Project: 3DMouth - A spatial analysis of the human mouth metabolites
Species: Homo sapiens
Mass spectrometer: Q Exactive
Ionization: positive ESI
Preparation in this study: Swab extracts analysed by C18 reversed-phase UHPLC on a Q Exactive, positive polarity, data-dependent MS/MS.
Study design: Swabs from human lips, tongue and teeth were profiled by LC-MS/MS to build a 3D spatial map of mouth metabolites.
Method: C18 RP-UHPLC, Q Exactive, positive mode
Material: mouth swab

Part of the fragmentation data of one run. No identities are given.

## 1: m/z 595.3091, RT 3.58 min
595.3087(9999)
123.0921(116)

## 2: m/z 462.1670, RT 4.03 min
236.0802(9999)
155.0701(7685)
246.0682(4763)
245.0673(4013)
184.0470(2878)
433.2062(2104)
111.0442(1875)
173.0806(1819)
257.0496(1389)
163.0276(1385)

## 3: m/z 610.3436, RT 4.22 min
155.0701(9999)
173.0807(3559)
217.1068(2739)
156.0735(1791)
111.0443(1709)
89.0602(1706)
389.1801(1041)
200.2370(982)
610.3427(980)
565.2847(862)

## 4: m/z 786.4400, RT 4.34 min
155.0701(9999)
173.0807(3647)
89.0602(2820)
217.1068(2685)
111.0443(1654)
133.0859(1409)
261.1329(1390)
156.0734(1382)
389.1800(1016)
786.4483(917)

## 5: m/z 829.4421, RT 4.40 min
155.0701(9999)
173.0807(3823)
89.0602(3017)
217.1068(2719)
111.0442(1616)
133.0859(1428)
261.1329(1400)
156.0734(922)
389.1801(889)
137.0596(828)

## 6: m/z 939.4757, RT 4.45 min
939.4758(9999)
155.0702(487)
173.0833(173)
217.1101(164)
111.0455(64)
89.0609(61)
133.0867(59)

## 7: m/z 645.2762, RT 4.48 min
155.0700(9999)
219.0760(7851)
149.0708(5717)
193.0969(4794)
217.1067(4765)
365.1699(4692)
173.0807(2942)
111.0442(2634)
259.1072(2323)
107.0705(1875)

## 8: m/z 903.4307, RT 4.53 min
155.0701(9999)
217.1067(3842)
259.1073(3349)
173.0807(2971)
433.2064(2203)
193.0969(2163)
365.1699(1850)
111.0442(1755)
149.0708(1695)
261.1331(1158)

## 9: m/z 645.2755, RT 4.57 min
155.0701(9999)
219.0761(8647)
149.0708(6474)
217.1068(5722)
193.0970(5068)
365.1701(4228)
173.0808(3508)
259.1074(2859)
111.0442(2644)
107.0705(1971)

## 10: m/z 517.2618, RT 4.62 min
155.0701(9999)
149.0960(4543)
173.0807(3625)
111.0442(3364)
517.2648(3064)
217.1068(2851)
89.0602(2658)
103.0756(2206)
133.0859(1457)
239.1275(1255)

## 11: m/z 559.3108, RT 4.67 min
167.0813(9999)
359.1343(4145)
149.0708(1738)
123.0917(1471)
168.0849(970)
360.1374(943)
441.2125(820)
83.0860(673)
315.1444(543)
442.2151(276)

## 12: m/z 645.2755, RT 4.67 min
155.0700(9999)
219.0761(8915)
149.0708(6440)
217.1067(6220)
193.0969(5058)
365.1701(4731)
173.0807(3474)
259.1072(3313)
111.0442(3137)
107.0705(2152)

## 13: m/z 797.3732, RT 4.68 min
155.0701(9999)
259.1073(3960)
173.0807(3374)
217.1067(2600)
111.0442(2068)
193.0970(1517)
156.0735(1415)
797.3684(1354)
303.1332(1011)
231.1123(1001)

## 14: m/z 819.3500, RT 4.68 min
819.3508(9999)
155.0701(3127)
173.0807(1203)
217.1066(674)
111.0456(524)
219.0766(478)
389.1872(278)
433.2055(248)
193.0970(234)
83.0497(232)

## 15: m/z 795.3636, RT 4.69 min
155.0701(9999)
173.0806(5400)
217.1067(3884)
433.2062(2101)
111.0442(1913)
389.1800(1290)
259.1074(984)
156.0733(663)
129.0546(640)
649.3054(509)

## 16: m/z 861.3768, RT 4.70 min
155.0701(9999)
219.0761(4565)
149.0708(3957)
217.1067(3725)
259.1073(3318)
173.0806(3215)
193.0969(3198)
861.3715(2854)
111.0442(2335)
365.1699(2273)

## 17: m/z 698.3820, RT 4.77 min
155.0701(9999)
173.0807(6298)
376.1330(5981)
342.1150(3244)
217.1068(3117)
111.0442(2634)
89.0602(2176)
433.2061(2143)
187.0963(2021)
129.0545(1611)

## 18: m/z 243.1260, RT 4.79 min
100.0760(9999)
243.1254(1362)
170.0365(621)
101.0793(604)
114.0915(494)
198.2214(417)
186.2215(346)
155.0701(345)

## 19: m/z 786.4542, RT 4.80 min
155.0701(9999)
173.0807(6015)
251.0797(4069)
361.1164(2832)
217.1068(2798)
111.0456(2624)
89.0602(2558)
133.0859(1584)
129.0546(1456)
101.0600(1391)

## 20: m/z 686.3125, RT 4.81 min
155.0701(9999)
219.0761(7494)
217.1068(5122)
173.0807(4340)
389.1801(2868)
261.1329(2401)
669.2857(2281)
111.0443(1715)
433.2064(1431)
281.1128(1423)

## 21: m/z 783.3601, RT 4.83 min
155.0701(9999)
173.0807(5317)
217.1067(4575)
111.0442(4484)
617.2796(2661)
401.1801(2531)
259.1073(2438)
149.0708(2016)
129.0547(1898)
185.0807(1756)

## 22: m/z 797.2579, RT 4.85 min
361.1165(9999)
251.0798(7582)
471.1532(2370)
273.0641(1761)
362.1199(1645)
155.0701(1587)
163.0276(770)
259.1074(720)
252.0832(719)
472.1564(633)

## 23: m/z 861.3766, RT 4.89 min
155.0701(9999)
219.0761(4738)
149.0708(4069)
217.1068(3991)
259.1073(3791)
193.0970(3232)
173.0807(3093)
365.1702(2700)
111.0442(2306)
433.2061(1639)

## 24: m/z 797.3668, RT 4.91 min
155.0701(9999)
259.1074(4909)
173.0807(2763)
217.1068(2397)
111.0442(1970)
303.1335(1379)
193.0970(1334)
231.1124(1318)
797.3688(1145)
433.2063(840)

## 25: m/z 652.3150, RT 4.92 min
155.0700(9999)
156.0733(4658)
217.1066(2329)
173.0806(2203)
157.0749(2014)
111.0442(1854)
218.1100(1487)
174.0839(1088)
219.1119(981)
652.3137(935)

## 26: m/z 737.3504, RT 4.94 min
155.0701(9999)
173.0807(3122)
217.1068(2815)
111.0443(1561)
156.0734(884)
83.0496(682)
89.0601(581)
261.1328(579)
129.0546(538)
433.2065(523)

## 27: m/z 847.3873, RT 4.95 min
847.3921(9999)
200.2371(9623)
201.2405(459)

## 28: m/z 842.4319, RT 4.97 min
155.0701(9999)
173.0807(3886)
217.1067(3073)
111.0442(1516)
89.0601(1008)
261.1328(959)
156.0733(903)
825.4098(816)
433.2062(665)
389.1801(663)

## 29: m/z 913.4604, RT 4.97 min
155.0701(9999)
173.0807(3388)
217.1067(2759)
111.0442(1698)
89.0601(1438)
261.1328(997)
156.0734(865)
83.0496(751)
433.2061(686)
133.0858(666)

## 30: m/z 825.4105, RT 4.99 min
155.0701(9999)
173.0807(3523)
217.1067(2693)
111.0442(1568)
89.0601(952)
156.0734(866)
261.1328(829)
433.2061(731)
83.0496(668)
389.1799(599)

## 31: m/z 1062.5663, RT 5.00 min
155.0700(9999)
173.0807(3728)
217.1067(2658)
89.0601(2035)
111.0442(1640)
261.1328(1225)
133.0858(1065)
137.0596(841)
156.0733(821)
433.2062(709)

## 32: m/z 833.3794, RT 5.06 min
155.0701(9999)
111.0442(4409)
173.0806(4194)
217.1067(3632)
833.3767(3227)
129.0546(1806)
229.1065(1332)
83.0496(981)
433.2064(973)
156.0734(857)

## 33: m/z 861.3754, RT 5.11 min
155.0700(9999)
219.0761(4345)
149.0707(3415)
217.1067(3401)
259.1072(3066)
365.1700(3017)
193.0969(2934)
173.0806(2544)
111.0442(2229)
433.2063(1277)

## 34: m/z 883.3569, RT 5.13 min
883.3568(9999)
155.0702(1428)
173.0832(467)
217.1068(424)
219.0764(336)
709.3179(214)
111.0445(187)
433.2132(166)
735.3044(159)
647.2549(141)

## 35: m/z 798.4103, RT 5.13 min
155.0701(9999)
173.0808(3383)
217.1068(2951)
433.2062(1489)
111.0443(1450)
261.1331(1415)
693.3316(1307)
156.0735(1028)
649.3053(795)
389.1805(649)

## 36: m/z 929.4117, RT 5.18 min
155.0701(9999)
219.0761(4121)
217.1068(3659)
173.0807(2883)
111.0442(1897)
433.2063(1622)
156.0734(846)
261.1329(779)
83.0496(673)
649.3054(612)

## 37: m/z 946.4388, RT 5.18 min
155.0701(9999)
219.0761(4519)
217.1067(4060)
173.0807(3117)
433.2061(1968)
111.0442(1748)
261.1328(904)
649.3058(895)
156.0733(865)
281.1126(655)

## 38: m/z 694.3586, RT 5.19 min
155.0701(9999)
173.0807(3039)
217.1068(2771)
649.3060(2013)
111.0443(1399)
156.0734(1246)
261.1333(733)
694.3521(659)
83.0496(636)
129.0546(561)

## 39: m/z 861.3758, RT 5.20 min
155.0701(9999)
219.0761(4829)
217.1068(4067)
149.0708(3972)
259.1074(3859)
173.0807(3054)
193.0970(2949)
365.1701(2810)
111.0443(2568)
433.2063(1792)

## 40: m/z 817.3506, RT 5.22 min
155.0702(9999)
219.0762(4772)
193.0970(3237)
217.1069(3217)
173.0808(3149)
149.0708(2507)
259.1075(2077)
111.0443(1848)
365.1701(1592)
389.1806(1326)

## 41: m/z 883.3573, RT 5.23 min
883.3565(9999)
155.0701(3830)
219.0761(1416)
173.0807(1346)
217.1067(1305)
111.0456(631)
433.2063(584)
389.1793(464)
261.1328(300)
605.2813(282)

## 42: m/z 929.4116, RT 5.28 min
155.0701(9999)
217.1068(3657)
173.0807(3276)
219.0761(2854)
111.0443(1636)
433.2068(1444)
261.1328(928)
389.1798(740)
156.0735(673)
129.0546(579)

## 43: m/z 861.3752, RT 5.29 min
155.0701(9999)
219.0761(4616)
217.1068(4233)
149.0708(3962)
259.1074(3896)
173.0807(3335)
193.0970(3073)
365.1702(2676)
111.0442(2636)
433.2064(2014)

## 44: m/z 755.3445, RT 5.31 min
755.3445(9999)
155.0701(2934)
217.1070(1123)
173.0806(1099)
111.0442(517)
103.0759(363)
433.2079(347)
156.0754(317)
261.1368(257)
389.1854(255)

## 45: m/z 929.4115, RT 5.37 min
155.0701(9999)
219.0761(4602)
217.1068(3650)
173.0807(2920)
111.0443(1955)
433.2063(1545)
156.0734(815)
261.1328(709)
325.1390(667)
281.1127(629)

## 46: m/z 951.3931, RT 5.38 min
951.3931(9999)
907.4000(200)
155.0701(132)
908.3983(100)
219.0797(60)
777.3679(58)

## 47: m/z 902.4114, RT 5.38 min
155.0701(9999)
219.0761(4787)
217.1068(3962)
173.0807(3525)
111.0442(1615)
389.1800(1446)
433.2064(1440)
261.1328(1084)
156.0735(895)
281.1127(735)

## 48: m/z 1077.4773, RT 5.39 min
155.0701(9999)
219.0762(3459)
217.1068(3249)
259.1073(3110)
149.0708(2932)
173.0808(2798)
193.0970(2510)
111.0442(2106)
365.1701(1725)
433.2061(1095)

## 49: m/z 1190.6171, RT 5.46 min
155.0701(9999)
173.0807(3127)
217.1068(2402)
111.0443(1622)
89.0601(1147)
261.1329(849)
156.0734(813)
83.0497(705)
137.0596(691)
433.2064(605)

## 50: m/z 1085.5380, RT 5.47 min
155.0701(9999)
173.0807(3227)
217.1068(2649)
111.0443(1548)
89.0602(875)
156.0734(843)
261.1330(790)
83.0497(788)
433.2065(782)
389.1801(765)

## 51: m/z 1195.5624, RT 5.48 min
1195.5707(9999)
155.0701(1291)
149.0730(447)
217.1108(413)
156.0761(345)
259.1114(308)
173.0835(295)
111.0453(272)
219.0780(238)
313.2239(142)

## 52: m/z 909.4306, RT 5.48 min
155.0701(9999)
173.0807(2546)
217.1068(2468)
111.0442(1548)
156.0734(810)
433.2064(731)
83.0496(636)
261.1329(607)
389.1801(589)
127.0754(431)

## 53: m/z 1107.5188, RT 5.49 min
1107.5179(9999)
155.0703(535)
242.2881(446)
200.2374(425)
156.0756(140)
173.0835(72)
111.0453(69)
243.2908(61)
149.0720(58)
217.1091(58)

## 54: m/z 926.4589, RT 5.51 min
155.0700(9999)
173.0807(2600)
217.1067(2397)
111.0442(1374)
909.4312(934)
156.0733(891)
433.2062(624)
261.1328(590)
83.0496(570)
389.1799(538)

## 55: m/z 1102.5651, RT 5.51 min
155.0701(9999)
173.0807(3144)
217.1068(2463)
111.0442(1532)
89.0601(839)
156.0734(839)
261.1327(752)
83.0497(661)
433.2063(645)
389.1800(633)

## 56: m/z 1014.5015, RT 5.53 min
155.0702(9999)
173.0807(3125)
217.1069(2583)
111.0443(1467)
156.0735(904)
83.0497(617)
433.2070(612)
89.0611(581)
389.1801(555)
261.1333(552)

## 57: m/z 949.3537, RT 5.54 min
251.0799(9999)
273.0642(4216)
361.1164(3322)
949.3566(2885)
155.0702(2617)
163.0276(2468)
130.1591(1175)
291.0746(917)
255.0537(878)
252.0831(818)

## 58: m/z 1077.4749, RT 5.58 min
155.0702(9999)
259.1075(3330)
219.0762(3322)
217.1068(2946)
149.0709(2871)
173.0808(2734)
193.0971(2420)
365.1703(2207)
111.0443(2123)
433.2064(1122)

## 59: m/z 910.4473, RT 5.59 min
155.0702(9999)
173.0808(2624)
217.1068(2440)
111.0443(1804)
156.0735(1308)
433.2062(912)
865.4042(663)
83.0497(659)
261.1327(597)
389.1800(524)

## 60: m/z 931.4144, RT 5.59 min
931.4138(9999)
155.0702(2419)
173.0832(837)
219.0764(788)
217.1068(750)
156.0760(472)
111.0455(419)
270.3201(267)
218.1134(252)
433.2140(241)

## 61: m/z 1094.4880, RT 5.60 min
155.0702(9999)
219.0763(3711)
217.1069(3654)
259.1075(3459)
149.0709(3000)
173.0809(2649)
193.0971(2534)
365.1701(2207)
111.0443(2010)
433.2054(1031)

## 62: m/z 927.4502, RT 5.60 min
155.0702(9999)
217.1069(3423)
173.0808(3134)
111.0443(1653)
433.2068(1454)
156.0735(998)
261.1330(821)
389.1800(809)
129.0547(645)
83.0497(628)

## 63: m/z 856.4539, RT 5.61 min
155.0701(9999)
129.0910(6503)
217.1068(4421)
433.2063(3357)
173.0807(2622)
111.0443(1529)
345.1902(1164)
649.3051(1112)
261.1331(1089)
434.2100(951)

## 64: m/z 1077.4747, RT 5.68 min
155.0701(9999)
217.1068(3811)
259.1073(3659)
219.0761(3652)
149.0708(3300)
173.0807(2932)
193.0969(2536)
365.1700(2253)
111.0443(2021)
433.2062(1378)

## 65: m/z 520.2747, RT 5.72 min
184.0732(9999)
155.0701(7992)
459.2217(1813)
173.0807(1130)
111.0443(961)
86.0969(907)
337.2733(787)
217.1068(748)
156.0735(737)
433.2065(668)

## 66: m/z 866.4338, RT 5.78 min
155.0701(9999)
173.0807(4233)
217.1068(2956)
111.0442(2259)
849.4103(1359)
156.0734(1024)
389.1800(947)
129.0546(757)
850.4133(743)
83.0496(691)

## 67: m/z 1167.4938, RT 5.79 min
1167.4926(9999)
155.0701(939)
219.0766(373)
217.1099(274)
111.0458(209)
173.0824(204)
156.0756(199)
1124.5176(97)
475.2100(91)
83.0503(82)

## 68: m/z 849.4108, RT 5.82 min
155.0701(9999)
173.0807(4470)
217.1067(3203)
111.0442(2485)
389.1799(1258)
156.0733(837)
849.4099(832)
83.0496(796)
129.0546(796)
433.2065(614)

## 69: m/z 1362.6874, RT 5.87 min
155.0701(9999)
173.0807(2946)
217.1067(2070)
111.0442(1689)
89.0601(745)
83.0496(737)
156.0734(702)
261.1330(681)
137.0596(549)
129.0546(540)

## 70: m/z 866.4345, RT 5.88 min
155.0701(9999)
173.0807(3376)
217.1068(2685)
111.0443(2098)
849.4105(1078)
156.0735(1045)
389.1799(844)
129.0546(720)
83.0496(707)
850.4117(615)

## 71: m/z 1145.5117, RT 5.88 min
155.0701(9999)
217.1068(3042)
173.0808(2751)
219.0762(2571)
111.0442(1784)
433.2065(1175)
156.0735(1160)
83.0497(699)
261.1328(653)
129.0548(633)

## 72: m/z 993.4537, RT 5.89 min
155.0701(9999)
173.0807(4006)
217.1067(2617)
111.0442(1650)
389.1799(1078)
156.0733(816)
83.0496(724)
129.0546(637)
127.0753(475)
433.2062(394)

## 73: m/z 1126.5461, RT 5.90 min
155.0701(9999)
173.0807(2272)
217.1068(2178)
111.0443(1595)
156.0734(1033)
83.0497(769)
129.0546(536)
433.2063(514)
127.0754(476)
389.1802(435)

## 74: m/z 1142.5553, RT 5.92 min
155.0701(9999)
173.0807(2458)
217.1068(2135)
111.0443(1428)
156.0734(763)
83.0497(614)
433.2062(564)
261.1329(474)
389.1803(472)
129.0547(451)

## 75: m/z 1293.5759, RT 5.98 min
155.0701(9999)
259.1074(3010)
219.0763(2981)
217.1069(2834)
149.0709(2710)
173.0808(2617)
193.0970(2225)
111.0443(1942)
365.1704(1562)
433.2065(918)

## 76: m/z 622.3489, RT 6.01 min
103.0757(9999)
155.0701(3308)
195.0502(3042)
147.1014(2644)
217.1068(1387)
173.0807(1126)
183.0502(991)
225.0425(908)
221.0655(872)
89.0601(766)

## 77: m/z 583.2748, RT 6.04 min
583.2751(9999)
155.0702(6020)
103.0757(2890)
173.0808(2157)
217.1069(1960)
111.0443(1616)
208.1018(868)
89.0601(812)
268.9777(727)
129.0547(691)

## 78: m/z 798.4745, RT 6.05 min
397.2117(9999)
103.0757(8925)
89.0602(5312)
133.0859(3979)
147.1014(3813)
398.2148(2656)
155.0701(2588)
429.2689(2235)
219.0762(2023)
177.1120(1263)

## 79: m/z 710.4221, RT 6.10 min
103.0757(9999)
397.2117(8896)
341.2166(5248)
89.0602(4924)
147.1014(4431)
133.0859(3825)
155.0701(3066)
398.2151(2556)
219.0761(1852)
177.1120(1197)

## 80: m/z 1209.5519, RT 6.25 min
155.0702(9999)
173.0807(3452)
217.1068(2539)
111.0443(1576)
389.1801(912)
83.0497(776)
156.0734(738)
129.0547(569)
127.0754(505)
433.2070(422)

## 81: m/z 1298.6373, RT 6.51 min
155.0701(9999)
173.0807(3357)
217.1068(2477)
111.0443(2041)
129.0547(867)
83.0497(791)
156.0734(773)
389.1801(639)
433.2061(493)
127.0755(395)

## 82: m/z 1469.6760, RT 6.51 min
155.0701(9999)
173.0807(2429)
217.1068(2087)
111.0443(1588)
83.0497(764)
156.0735(640)
389.1800(504)
129.0547(496)
127.0754(477)
433.2063(428)

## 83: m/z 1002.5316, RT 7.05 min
297.0456(9999)
103.0757(9355)
285.0091(2817)
298.0462(2488)
283.0300(2355)
147.1014(2113)
155.0701(1446)
89.0602(951)
303.0187(683)
299.0427(682)

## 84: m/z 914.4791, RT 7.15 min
297.0456(9999)
103.0757(8339)
298.0461(2651)
283.0299(2093)
285.0091(2042)
155.0701(1889)
147.1015(1771)
299.0434(773)
89.0601(687)
301.0402(644)

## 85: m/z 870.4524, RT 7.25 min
297.0456(9999)
103.0757(7118)
298.0461(2763)
283.0300(2007)
285.0092(1667)
147.1013(1424)
155.0702(863)
89.0602(782)
299.0431(702)
133.0858(571)

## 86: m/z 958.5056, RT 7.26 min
297.0456(9999)
103.0757(9355)
298.0462(2590)
155.0701(2302)
285.0092(2290)
283.0300(2236)
147.1014(1880)
89.0602(897)
299.0432(723)
301.0405(716)

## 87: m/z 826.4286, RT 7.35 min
297.0455(9999)
103.0757(7758)
298.0461(2944)
283.0299(2102)
285.0090(1726)
147.1014(1339)
89.0601(1076)
299.0425(1044)
155.0701(751)
284.0301(578)

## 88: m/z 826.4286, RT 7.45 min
297.0455(9999)
103.0757(9228)
298.0460(2873)
147.1014(1941)
283.0299(1677)
285.0089(1487)
299.0421(825)
89.0601(799)
301.0407(692)
147.0469(572)

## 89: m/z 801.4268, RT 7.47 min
801.4262(9999)
103.0756(1411)
413.2658(309)
147.1033(295)
155.0702(164)
95.0173(130)
104.0791(122)
133.0858(121)
147.0488(97)
359.0300(76)

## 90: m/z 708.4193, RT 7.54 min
103.0757(9999)
239.0946(2798)
147.1014(2788)
147.0470(1216)
89.0602(951)
708.4190(911)
240.0952(671)
207.0865(584)
133.0859(549)
251.1125(511)

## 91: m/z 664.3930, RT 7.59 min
103.0757(9999)
147.1014(2522)
239.0946(2494)
147.0471(1178)
664.3940(793)
89.0602(766)
207.0865(611)
240.0953(577)
251.1126(547)
191.0731(522)

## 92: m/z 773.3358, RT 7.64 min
773.3397(9999)
103.0757(2729)
147.1013(580)
303.0562(556)
89.0602(442)
302.0654(392)
301.0591(358)
155.0700(323)
147.0471(262)
133.0876(256)

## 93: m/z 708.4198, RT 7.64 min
103.0757(9999)
239.0946(2732)
147.1014(2590)
147.0470(1084)
89.0601(1083)
708.4188(841)
240.0951(674)
133.0858(576)
299.0611(547)
207.0867(512)

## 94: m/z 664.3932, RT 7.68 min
103.0757(9999)
147.1014(2663)
239.0945(2651)
147.0471(1116)
664.3926(870)
89.0601(776)
207.0866(737)
251.1126(596)
240.0953(590)
104.0790(524)

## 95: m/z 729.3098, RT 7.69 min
729.3135(9999)
103.0757(1876)
303.0626(481)
147.1014(444)
89.0602(364)
302.0591(355)
301.0591(337)
133.0858(211)
304.0634(152)
95.0173(146)

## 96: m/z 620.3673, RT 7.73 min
103.0756(9999)
147.1014(2707)
239.0945(2285)
147.0470(1056)
207.0864(972)
251.1124(932)
620.3670(715)
89.0601(613)
240.0951(541)
181.0708(518)

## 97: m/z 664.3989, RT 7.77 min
103.0757(9999)
299.0612(5185)
239.0946(4726)
300.0619(4155)
301.0589(2932)
147.1014(2593)
89.0602(1684)
240.0953(1121)
133.0859(1026)
147.0470(1005)

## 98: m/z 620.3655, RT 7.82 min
103.0757(9999)
239.0946(4877)
299.0613(4323)
300.0618(4113)
301.0589(2807)
147.1014(2597)
89.0602(1603)
240.0953(1113)
147.0471(983)
133.0858(915)

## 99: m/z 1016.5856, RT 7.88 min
103.0756(9999)
147.1014(2612)
207.0864(1019)
225.0425(841)
181.0708(754)
251.1125(651)
147.0471(626)
104.0789(473)
89.0601(301)
167.0552(281)

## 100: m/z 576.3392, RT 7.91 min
103.0757(9999)
239.0947(6440)
299.0613(5971)
300.0618(5620)
301.0588(3911)
147.1014(2479)
89.0602(2296)
309.2783(2213)
240.0953(1449)
133.0859(1366)

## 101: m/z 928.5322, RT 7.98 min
103.0757(9999)
147.1015(2917)
207.0865(1044)
181.0710(777)
225.0426(761)
251.1126(741)
104.0790(495)
147.0472(399)
89.0602(263)
167.0554(243)

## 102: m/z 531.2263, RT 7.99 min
299.0612(9999)
103.0757(5371)
300.0617(2995)
239.0946(2409)
147.1014(1072)
301.0591(1072)
89.0602(986)
91.0579(847)
123.0805(804)
283.0289(804)

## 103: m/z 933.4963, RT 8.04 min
103.0757(9999)
933.4869(9647)
147.1015(2217)
89.0602(1252)
147.0471(873)
95.0163(749)
133.0858(731)
104.0791(598)
225.0427(521)
87.0446(459)

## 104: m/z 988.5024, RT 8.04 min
103.0757(9999)
371.0645(5341)
147.1015(2262)
372.0651(1902)
359.0279(1227)
91.0578(1167)
107.0526(1124)
89.0601(734)
285.0092(577)
383.0644(573)

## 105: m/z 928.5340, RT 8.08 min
103.0757(9999)
147.1014(2470)
225.0427(1115)
311.0975(598)
207.0866(572)
104.0802(541)
147.0470(472)
181.0708(458)
89.0602(453)
91.0579(367)

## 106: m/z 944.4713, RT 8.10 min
103.0757(9999)
371.0644(4853)
147.1014(2097)
372.0651(1615)
91.0579(1227)
107.0525(1059)
359.0285(894)
89.0602(727)
133.0680(558)
285.0098(549)

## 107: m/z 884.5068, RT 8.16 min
103.0757(9999)
147.1014(2215)
225.0427(1050)
311.0975(759)
104.0789(543)
89.0602(531)
147.0471(498)
207.0866(456)
91.0578(436)
181.0708(370)

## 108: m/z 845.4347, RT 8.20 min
845.4340(9999)
103.0757(8232)
147.1014(1534)
89.0602(1025)
95.0162(594)
147.0469(517)
133.0859(471)
104.0791(420)
225.0422(327)
87.0445(320)

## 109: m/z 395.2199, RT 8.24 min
331.1775(9999)
349.1879(9662)
189.0055(8539)
174.9901(8075)
173.0106(6708)
177.0080(5776)
116.9721(3947)
367.1983(3720)
203.0211(3166)
158.9950(2910)

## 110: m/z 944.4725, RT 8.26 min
103.0757(9999)
371.0645(4047)
147.1014(2071)
372.0648(1418)
91.0579(1027)
89.0603(781)
359.0280(752)
95.0163(688)
147.0471(684)
107.0526(666)

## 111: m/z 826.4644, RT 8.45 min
103.0757(9999)
225.0426(3254)
147.1014(2678)
89.0601(1063)
147.0471(1028)
91.0577(565)
226.0428(565)
227.0215(558)
826.4637(529)
133.0858(526)

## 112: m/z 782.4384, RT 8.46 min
103.0756(9999)
225.0425(2895)
147.1014(2463)
147.0470(1103)
89.0601(785)
237.0785(662)
782.4383(588)
226.0430(556)
104.0789(504)
227.0220(450)

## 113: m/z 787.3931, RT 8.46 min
787.3928(9999)
103.0756(1784)
147.1014(397)
89.0601(218)
104.0789(143)
147.0471(133)
133.0858(119)
95.0163(114)
91.0580(87)
225.0428(85)

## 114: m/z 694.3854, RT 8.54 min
103.0756(9999)
147.1014(2619)
225.0426(2427)
237.0787(1149)
147.0470(942)
104.0789(555)
89.0602(523)
694.3851(508)
226.0429(496)
207.0864(468)

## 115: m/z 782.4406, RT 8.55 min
103.0756(9999)
225.0425(3047)
147.1013(2496)
91.0578(1176)
147.0470(1128)
89.0601(1077)
133.0858(577)
226.0428(567)
104.0789(532)
355.0691(512)

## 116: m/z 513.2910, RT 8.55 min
103.0757(9999)
431.3262(3112)
147.0490(1349)
167.0813(1313)
299.0615(1282)
147.1014(1267)
432.3297(1178)
181.0709(1110)
149.0708(1108)
95.0163(927)

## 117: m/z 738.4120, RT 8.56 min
103.0757(9999)
225.0426(2697)
147.1014(2483)
147.0471(1214)
237.0787(741)
738.4106(655)
89.0602(637)
226.0429(556)
104.0789(466)
91.0578(444)

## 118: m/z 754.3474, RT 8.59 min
355.0695(9999)
285.0093(4790)
103.0757(4699)
91.0578(4448)
356.0700(3955)
373.0800(1365)
147.1014(1295)
286.0094(1251)
357.0675(1229)
89.0602(856)
